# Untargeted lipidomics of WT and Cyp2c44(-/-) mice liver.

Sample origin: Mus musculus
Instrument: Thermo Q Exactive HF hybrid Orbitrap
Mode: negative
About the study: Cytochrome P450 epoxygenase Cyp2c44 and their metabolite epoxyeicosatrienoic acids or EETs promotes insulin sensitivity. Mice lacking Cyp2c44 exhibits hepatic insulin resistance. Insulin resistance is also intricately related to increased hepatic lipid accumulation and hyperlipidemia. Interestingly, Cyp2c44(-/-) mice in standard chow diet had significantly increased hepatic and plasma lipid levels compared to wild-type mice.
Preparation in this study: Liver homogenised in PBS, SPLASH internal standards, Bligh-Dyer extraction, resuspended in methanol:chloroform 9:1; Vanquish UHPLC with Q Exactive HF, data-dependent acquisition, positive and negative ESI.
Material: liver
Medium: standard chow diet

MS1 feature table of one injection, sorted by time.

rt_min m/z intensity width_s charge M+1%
6.66 516.3214 1.2e5 5 - -
6.66 257.0671 1.1e5 26 - -
6.66 239.1293 1.0e5 22 - -
6.68 355.2652 9.6e5 5 - -
6.68 380.3179 7.4e5 5 - -
6.68 632.3938 3.3e5 7 1 47
6.68 507.4418 1.8e5 9 - -
6.68 505.2947 1.1e5 11 - -
6.68 489.3439 9.7e4 9 - -
6.70 427.3073 3.5e5 7 - -
6.70 684.4301 3.3e5 6 - -
6.70 661.3742 2.5e5 6 - -
6.70 411.2774 1.8e5 8 - -
6.70 628.3580 1.8e5 5 - -
6.70 894.5049 1.5e5 15 - -
6.70 880.4940 1.2e5 9 - -
6.70 711.5047 8.9e4 7 - -
6.72 483.3335 1.3e6 5 1 30
6.72 848.5313 1.1e6 6 1 47
6.72 501.3082 6.2e5 8 - -
6.72 491.2790 4.8e5 7 - -
6.72 709.4913 4.4e5 3 - -
6.72 405.1755 3.5e5 6 - -
6.72 583.2941 2.7e5 8 - -
6.72 545.3989 2.6e5 13 - -
6.72 489.2988 2.4e5 9 - -
6.72 845.5001 1.8e5 22 - -
6.72 605.3692 1.8e5 9 - -
6.72 649.3951 1.7e5 13 - -
6.72 572.4170 1.6e5 11 - -
6.72 700.4260 1.1e5 21 - -
6.72 669.4940 1.0e5 8 - -
6.72 804.5051 1.0e5 11 - -
6.72 433.2089 9.8e4 12 - -
6.73 754.4674 1.1e6 8 1 42
6.73 305.2495 1.1e6 5 - -
6.73 351.2550 9.0e5 6 1 21
6.73 732.4467 5.9e5 6 - -
6.73 409.3695 3.5e5 14 - -
6.73 694.4078 3.2e5 5 - -
